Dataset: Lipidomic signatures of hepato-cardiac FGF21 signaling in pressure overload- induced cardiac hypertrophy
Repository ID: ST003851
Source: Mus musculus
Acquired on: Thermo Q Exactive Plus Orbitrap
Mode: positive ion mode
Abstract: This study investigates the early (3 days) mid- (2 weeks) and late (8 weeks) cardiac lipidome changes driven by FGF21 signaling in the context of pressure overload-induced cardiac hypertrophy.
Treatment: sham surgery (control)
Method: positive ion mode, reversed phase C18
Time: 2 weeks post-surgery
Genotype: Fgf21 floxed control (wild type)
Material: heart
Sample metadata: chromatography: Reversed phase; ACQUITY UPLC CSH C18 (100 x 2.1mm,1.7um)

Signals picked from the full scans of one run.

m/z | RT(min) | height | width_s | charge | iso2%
1478.1497 | 8.57 | 6.9e5 | 10 | 1 | 40
574.9178 | 8.57 | 4.9e5 | 8 | 2 | -
195.5468 | 8.57 | 4.7e5 | 11 | - | -
848.6124 | 8.57 | 2.9e5 | 20 | 1 | -
195.5446 | 8.57 | 2.3e5 | 12 | - | -
790.5365 | 8.57 | 1.9e5 | 19 | - | -
228.2317 | 8.57 | 1.8e5 | 11 | - | -
367.3074 | 8.57 | 1.5e5 | 10 | - | -
838.5471 | 8.57 | 1.5e5 | 10 | - | -
183.7664 | 8.57 | 9.9e4 | 10 | - | -
856.5612 | 8.58 | 2.7e5 | 18 | 1 | -
195.1224 | 8.58 | 2.2e5 | 16 | - | -
163.0750 | 8.58 | 2.0e5 | 32 | - | -
1458.0861 | 8.58 | 1.8e5 | 10 | 1 | -
214.2274 | 8.58 | 1.6e5 | 14 | - | -
814.5599 | 8.58 | 1.5e5 | 12 | - | -
367.8090 | 8.58 | 1.3e5 | 6 | - | -
806.6060 | 8.60 | 1.6e6 | 14 | 1 | -
772.5237 | 8.60 | 4.1e5 | 11 | 1 | -
173.2010 | 8.60 | 1.8e5 | 26 | - | -
873.5591 | 8.60 | 1.7e5 | 12 | - | -
816.5893 | 8.60 | 1.5e5 | 32 | - | -
937.5228 | 8.60 | 1.2e5 | 8 | - | -
385.2730 | 8.60 | 1.2e5 | 15 | - | -
328.1959 | 8.60 | 1.1e5 | 25 | - | -
169.1696 | 8.64 | 1.1e6 | 17 | - | -
792.6207 | 8.64 | 4.9e5 | 14 | 1 | -
1490.1110 | 8.64 | 1.4e5 | 8 | 1 | 78
178.1223 | 8.64 | 1.2e5 | 27 | - | -
791.5402 | 8.64 | 1.0e5 | 15 | - | -
486.3549 | 8.64 | 9.5e4 | 22 | - | -
773.6123 | 8.64 | 8.9e4 | 10 | - | -
183.0779 | 8.64 | 7.9e4 | 22 | - | -
272.1850 | 8.64 | 7.1e4 | 18 | - | -
337.2729 | 8.65 | 5.3e5 | 11 | - | -
168.1574 | 8.65 | 2.1e5 | 402 | - | -
979.1634 | 8.65 | 1.7e5 | 11 | - | -
162.0758 | 8.65 | 1.4e5 | 29 | - | -
653.1114 | 8.65 | 1.3e5 | 19 | 3 | -
778.6055 | 8.65 | 1.2e5 | 6 | - | -
